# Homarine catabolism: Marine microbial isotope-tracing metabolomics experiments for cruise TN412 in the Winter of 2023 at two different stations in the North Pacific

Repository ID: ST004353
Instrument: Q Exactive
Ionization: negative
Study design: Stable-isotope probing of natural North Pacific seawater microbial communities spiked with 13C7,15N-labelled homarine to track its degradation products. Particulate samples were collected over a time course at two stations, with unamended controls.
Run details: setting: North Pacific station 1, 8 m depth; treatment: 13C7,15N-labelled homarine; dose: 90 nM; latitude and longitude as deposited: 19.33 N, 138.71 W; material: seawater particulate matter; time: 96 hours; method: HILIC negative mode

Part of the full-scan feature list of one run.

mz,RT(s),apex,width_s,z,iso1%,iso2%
61.017,1065,1.9e5,9,-,-,-
61.027,1065,5.6e4,6,-,-,-
194.906,1066,1.6e5,14,-,-,-
99.925,1066,1.3e5,10,-,-,-
135.982,1066,4.5e4,65,-,-,-
117.928,1067,4.2e5,13,1,8,-
114.933,1067,1.7e5,13,-,-,-
92.049,1068,1.0e5,97,-,-,-
118.926,1068,9.5e4,12,-,-,-
122.035,1070,9.1e4,7,-,-,-
61.002,1071,9.1e4,10,-,-,-
61.026,1072,4.8e4,6,-,-,-
112.936,1074,7.3e4,6,-,-,-
92.024,1079,2.0e5,11,-,-,-
82.040,1079,1.6e5,21,-,-,-
66.009,1080,1.3e5,7,-,-,-
90.009,1080,1.3e5,15,-,-,-
210.059,1080,8.0e4,18,-,-,-
146.072,1080,4.7e4,21,-,-,-
133.040,1080,4.5e4,26,-,-,-
220.945,1081,8.4e4,5,-,-,-
108.019,1082,9.0e4,8,-,-,-
69.008,1082,5.4e4,19,-,-,-
111.019,1083,5.8e4,11,-,-,-
156.000,1083,5.1e4,17,-,-,-
133.984,1084,2.7e5,60,-,-,-
61.027,1084,5.5e4,12,-,-,-
174.941,1084,4.5e4,25,-,-,-
214.080,1085,1.2e5,58,-,-,-
61.017,1086,2.7e5,6,-,-,-
256.922,1086,5.6e4,16,-,-,-
61.004,1087,5.0e4,48,-,-,-
254.924,1087,4.7e4,17,-,-,-
61.017,1088,1.6e5,6,-,-,-
65.013,1090,3.5e5,10,-,-,-
68.013,1090,3.1e5,10,-,-,-
145.051,1090,2.2e5,20,-,-,-
82.029,1090,2.0e5,22,-,-,-
136.051,1090,2.0e5,20,-,-,-
105.045,1090,1.9e5,23,-,-,-
